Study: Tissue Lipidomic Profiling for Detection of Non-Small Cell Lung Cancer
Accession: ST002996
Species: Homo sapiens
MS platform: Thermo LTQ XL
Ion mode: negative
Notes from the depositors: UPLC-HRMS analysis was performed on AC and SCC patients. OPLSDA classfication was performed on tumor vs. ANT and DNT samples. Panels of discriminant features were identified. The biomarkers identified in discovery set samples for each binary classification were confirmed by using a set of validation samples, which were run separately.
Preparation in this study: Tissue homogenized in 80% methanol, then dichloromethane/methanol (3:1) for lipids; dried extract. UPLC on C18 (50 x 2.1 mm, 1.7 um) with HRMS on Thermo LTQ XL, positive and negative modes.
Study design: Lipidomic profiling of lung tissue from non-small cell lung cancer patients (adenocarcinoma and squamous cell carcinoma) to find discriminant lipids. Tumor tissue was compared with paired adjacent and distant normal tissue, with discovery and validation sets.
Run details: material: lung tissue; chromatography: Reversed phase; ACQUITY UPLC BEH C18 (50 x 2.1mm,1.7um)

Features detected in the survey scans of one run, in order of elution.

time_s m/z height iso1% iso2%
396 810.5647 8.2e6 53 -
396 797.5321 4.6e6 51 -
396 118.0030 1.3e6 - -
397 810.5276 1.5e7 48 -
397 764.5480 1.8e6 43 -
399 761.5790 7.1e5 47 17
402 746.5117 1.7e7 - -
404 836.5804 2.0e6 53 -
405 861.5482 1.6e7 51 16
405 790.5621 1.8e6 50 13
406 772.5269 4.1e6 - -
406 840.5726 8.5e5 49 19
409 714.5068 1.1e7 45 11
413 740.5224 1.3e7 47 13
414 812.5796 5.0e6 50 -
417 773.5324 2.2e7 47 -
417 838.5947 4.6e6 57 12
419 786.5280 2.0e7 - -
419 788.5342 2.6e6 - -
425 787.5312 9.9e6 - -
425 789.5369 6.5e5 - -
426 816.5742 2.3e6 52 15
427 878.5901 1.9e6 52 -
429 854.5900 2.9e6 55 16
430 118.0030 1.1e6 - -
430 112.9839 9.2e5 - -
438 788.5794 1.8e6 53 9
438 814.5943 1.2e6 48 -
441 145.9980 7.8e5 - -
442 722.5127 8.3e7 44 12
442 112.9838 7.8e5 - -
446 599.4992 6.3e5 38 11
447 582.5092 2.0e7 41 9
449 748.5271 3.2e7 53 15
449 888.5669 3.1e6 29 8
449 572.4800 8.7e5 31 35
452 118.0030 1.1e6 - -
453 752.5196 6.8e5 46 -
454 849.5475 5.9e5 56 -
455 778.5597 6.8e7 46 13
455 650.4966 2.0e6 41 -
457 836.5428 6.9e6 53 -
457 744.5175 2.5e6 42 -
457 718.5368 6.6e5 66 20
458 124.9976 1.0e6 - -
460 812.5434 2.6e7 51 14
460 775.5950 1.6e6 51 16
460 871.5690 1.1e6 59 -
460 735.5170 1.1e6 - -
461 112.9839 1.2e6 - -
463 775.5488 3.3e7 47 13
463 608.5248 8.1e5 47 12
464 801.5631 9.6e5 - -
464 770.5333 6.8e5 - -
464 800.5460 6.7e5 - -
465 804.5752 5.2e7 49 14
465 854.5902 1.3e7 52 15
465 698.5119 7.5e6 45 12
465 761.5334 5.8e6 43 13
468 807.5839 1.5e6 16 -
469 790.5373 2.8e6 53 -
470 725.5308 2.3e6 27 -
470 801.6115 9.5e5 42 -
471 913.5794 1.9e6 61 18
473 124.9976 1.1e6 - -
473 792.5489 8.1e5 45 -
473 133.9980 6.0e5 - -
481 838.5589 1.3e7 52 15
483 133.9980 6.6e5 8 -
484 145.9980 7.1e5 - -
486 830.5908 3.6e7 52 15
492 853.6425 6.3e5 41 12
494 112.9839 1.4e6 - -
494 584.5249 9.5e5 41 8
495 863.5640 1.5e7 48 15
495 792.5784 1.0e6 46 13
501 736.5274 4.1e6 46 14
502 145.9980 8.1e5 - -
511 716.5225 9.7e6 46 12
511 792.5517 1.4e6 46 -
513 145.9980 8.2e5 - -
514 766.5382 2.8e7 49 13
514 775.5483 2.7e7 50 13
515 889.5794 7.3e5 60 -
517 762.5645 2.5e6 43 -
518 838.5959 7.9e5 50 -
522 788.5753 2.5e6 - -
523 856.6055 3.0e6 53 17
523 792.5772 7.9e5 61 16
524 788.5445 8.9e7 47 13
529 774.5426 6.4e6 - -
529 145.9980 7.6e5 - -
533 818.5905 1.4e6 53 17
533 118.0030 1.2e6 - -
536 742.5383 1.9e7 49 13
538 764.5797 2.4e6 45 11
538 840.5735 1.3e6 43 14
540 145.9980 7.5e5 - -
541 790.5954 4.7e6 46 9
541 814.5591 3.2e6 52 -
546 840.6116 1.2e6 46 -
548 145.9980 6.7e5 - -
553 112.9839 9.1e5 - -
560 882.6214 7.4e5 - -
561 118.0030 9.6e5 - -
561 792.5518 9.6e5 54 -
562 191.0185 8.0e5 - -
569 816.6111 6.9e5 53 10
570 768.5531 3.5e6 44 12
572 145.9980 7.5e5 - -
572 674.5117 6.6e5 44 -
573 750.5438 5.4e7 48 13
576 700.5280 3.5e7 43 11
580 775.9501 9.5e5 92 -
580 730.5373 8.5e5 48 12
581 726.5432 9.4e6 - -
582 772.5484 2.4e6 34 -
584 112.9839 8.2e5 - -
586 145.9980 7.3e5 - -
590 610.5405 2.0e6 40 9
593 806.5903 6.6e6 50 14
594 802.5585 2.0e6 41 -
598 727.5465 4.4e6 - -
598 803.6266 3.3e6 50 15
598 112.9839 1.2e6 - -
598 118.0030 1.2e6 - -
599 133.9980 6.1e5 - -
602 728.5516 1.1e6 - -
602 636.5562 1.1e6 41 -
602 764.5567 8.9e5 51 -
603 832.6063 1.9e7 51 15
604 794.5691 3.7e6 48 16
604 124.9976 7.3e5 - -
606 855.6583 1.0e7 56 16
611 829.6425 3.1e6 48 14
615 112.9841 1.1e6 - -
615 688.5874 1.0e6 - -
615 858.6216 6.8e5 57 19
616 133.9980 5.9e5 - -
617 145.9981 6.5e5 - -
624 124.9976 7.4e5 6 -
641 112.9839 1.4e6 - -
643 714.5431 1.3e6 42 11
649 744.5544 1.8e7 48 12
657 842.5902 5.2e6 52 15
661 770.5691 6.7e5 51 -
665 816.5749 6.4e6 51 14
674 868.6057 1.2e6 54 15
674 875.6845 9.1e5 52 -
677 778.5754 5.6e6 50 -
692 843.6577 1.1e6 52 -
717 112.9839 1.7e6 - -
731 728.5592 7.9e6 46 -
745 776.9582 9.8e5 89 -
746 112.9839 1.6e6 - -
748 124.9976 9.1e5 - -
755 112.9839 1.7e6 - -
757 857.6746 2.4e7 54 -
757 754.5743 1.1e6 48 -
758 124.9976 1.2e6 6 -
764 124.9976 1.3e6 - -
766 706.5590 8.7e5 41 12
769 638.5718 1.1e6 48 12
772 112.9839 1.8e6 3 -
778 758.5904 5.7e6 49 12
778 691.6065 4.8e6 - -
781 680.5742 1.6e6 - -
781 707.5929 1.2e6 45 13
782 682.5731 6.1e5 41 -
787 732.5748 1.8e6 46 13
788 681.5776 1.2e6 - -
790 654.5587 6.7e5 61 39
792 133.9980 5.8e5 - -
793 664.5876 4.3e6 43 12
799 690.6033 1.0e7 - -
799 831.6583 7.8e6 49 -
799 716.6186 6.1e5 58 -
801 780.5901 1.3e6 44 -
801 883.6894 9.3e5 58 -
801 848.6158 6.3e5 39 -
803 772.5842 2.5e6 51 12
803 854.6710 2.3e6 60 17
803 830.5899 9.3e5 48 -
803 817.5777 9.0e5 52 24
804 870.6214 1.0e7 54 16
804 822.6003 1.9e6 52 -
804 828.6556 1.8e6 42 14
804 843.5935 8.2e5 - -
804 861.6950 6.2e5 25 -
808 844.6062 3.4e7 52 16
808 871.6901 3.6e6 54 14
808 896.6367 2.5e6 59 21
808 833.6678 1.5e6 50 14
809 816.5745 1.8e6 - -
809 842.5899 1.6e6 - -
809 798.6003 1.5e6 56 -
809 894.6209 1.0e6 67 -
809 710.6300 7.1e5 43 9
812 845.6742 1.4e7 53 15
812 775.5483 1.2e6 63 -
812 652.5873 1.0e6 39 10
812 790.5497 9.6e5 22 9
812 885.5482 7.3e5 52 26
814 877.6996 1.2e6 51 18
814 751.5463 9.5e5 - -
814 704.6184 7.4e5 46 14
814 922.6903 7.1e5 56 -
815 678.6030 4.1e6 44 11
815 223.0273 8.6e5 - -
815 786.5277 7.1e5 51 -
815 239.0587 6.5e5 - -
817 165.0394 5.8e5 - -
819 756.5900 3.2e6 51 -
819 750.5429 2.0e6 - -
819 806.6060 1.7e6 55 -
819 832.6132 1.6e6 60 23
819 776.9578 7.7e5 82 -
819 875.6850 6.6e5 54 -
820 788.5434 6.3e6 51 -
820 782.6056 2.3e6 48 14
820 1180.7921 2.0e6 71 31
820 700.5274 1.0e6 37 -
820 898.6895 9.8e5 50 15
822 842.6712 8.1e5 52 -
824 858.6221 3.0e6 50 17
824 808.6211 1.6e6 49 19
825 885.7049 4.2e6 52 16
825 646.6120 9.5e5 47 14
825 145.9980 6.6e5 - -
828 859.6903 7.8e7 52 16
828 692.6193 5.7e7 47 13
828 760.6058 8.1e6 48 13
828 682.5900 3.2e6 61 38
828 709.6088 1.8e6 46 11
828 1018.7394 8.3e5 63 24
830 666.6033 1.7e7 45 11
830 718.6342 2.7e6 48 -
830 734.5902 2.4e6 43 11
830 927.6768 1.2e6 57 19
830 799.6658 1.0e6 51 18
830 656.5741 1.0e6 45 35
830 124.9976 8.0e5 - -
833 826.6316 9.6e5 58 -
833 223.0273 8.1e5 - -
833 165.0394 6.4e5 - -
835 800.6159 2.7e6 52 15
835 850.6308 1.1e6 48 -
836 856.6875 3.2e6 - -
836 898.6519 8.3e5 54 18
838 872.6375 2.1e7 53 16
838 695.6331 1.8e6 23 -
841 706.6343 1.4e6 50 13
843 873.7053 3.4e6 53 15
843 1007.7304 6.0e5 77 27
846 680.6190 6.6e6 47 12
846 748.6057 6.8e5 48 14
847 810.6369 1.7e6 55 14
847 223.0273 8.8e5 - -
847 784.6212 8.2e5 49 18
849 836.6522 6.7e5 50 -
851 886.6535 6.0e5 55 -
852 112.9839 1.8e6 - -
857 720.6501 1.5e6 54 16
858 694.6352 4.3e7 47 12
858 762.6217 3.0e6 49 -
858 684.6060 2.9e6 46 32
858 887.7208 1.8e6 60 19
858 711.6246 1.5e6 48 12
858 983.7305 1.2e6 80 28
858 648.6276 6.3e5 42 -
860 1009.7461 2.5e6 61 21
862 828.6476 2.6e6 47 14
862 1035.7616 8.5e5 68 -
869 697.6524 1.3e6 26 -
873 112.9839 2.1e6 - -
873 708.6501 1.8e6 46 12
873 838.6682 6.6e5 56 17
873 134.8931 6.4e5 - -
876 985.7464 9.5e5 68 25
878 1011.7622 2.1e6 66 23
880 1037.7776 8.8e5 72 23
885 722.6659 1.0e6 53 14
896 1013.7775 6.6e5 71 25
896 1039.7936 6.1e5 63 24
901 723.4776 9.6e5 88 -
941 231.9308 7.6e5 - -
941 723.4776 7.4e5 79 -
954 112.9840 2.5e6 - -
959 124.9977 1.3e6 4 -
959 181.0705 1.1e6 5 -
959 170.8319 1.1e6 4 52
959 168.8349 7.0e5 - -
960 112.9840 3.7e6 - -
973 112.9840 3.6e6 - -
984 112.9840 3.4e6 - -
998 112.9840 3.3e6 - -
1006 124.9977 6.7e5 - -
1012 112.9840 3.3e6 - -
1019 124.9977 6.2e5 - -
1031 124.9977 6.2e5 - -
1053 124.9977 6.1e5 - -
